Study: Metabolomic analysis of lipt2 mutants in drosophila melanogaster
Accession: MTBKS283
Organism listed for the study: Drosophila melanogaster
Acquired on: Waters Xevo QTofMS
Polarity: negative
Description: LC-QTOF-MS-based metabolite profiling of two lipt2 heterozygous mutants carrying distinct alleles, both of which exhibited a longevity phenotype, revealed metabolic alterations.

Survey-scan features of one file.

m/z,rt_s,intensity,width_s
232.987,286,9.1e0,7
128.003,286,4.4e0,5
70.947,286,4.1e0,5
91.003,286,4.1e0,13
116.966,286,3.0e0,6
240.966,287,1.4e1,4
116.931,287,2.0e0,5
218.001,287,8.1e0,5
223.019,288,5.3e0,8
59.981,288,2.0e0,6
96.965,290,8.1e0,4
127.043,290,5.9e0,6
87.046,290,5.1e0,5
244.965,291,7.4e0,6
222.073,293,7.1e0,4
159.064,293,3.0e0,3
70.944,294,5.1e0,6
60.019,294,8.1e0,4
128.960,294,7.1e0,9
176.830,294,2.0e0,5
174.831,295,1.0e1,6
99.008,295,6.1e0,2
198.957,296,4.1e0,4
242.966,297,8.9e0,5
203.986,297,3.0e0,6
91.003,297,4.1e0,4
143.025,297,3.8e0,4
137.033,298,2.0e0,8
87.046,299,1.1e1,5
188.968,299,1.1e1,8
88.041,299,9.1e0,4
142.017,299,1.2e1,6
89.023,300,6.8e0,10
138.982,301,7.1e0,7
424.927,302,1.4e1,8
218.004,302,1.0e1,4
96.966,302,1.0e1,6
614.100,303,7.1e0,5
128.951,304,5.1e0,4
102.953,305,3.0e0,4
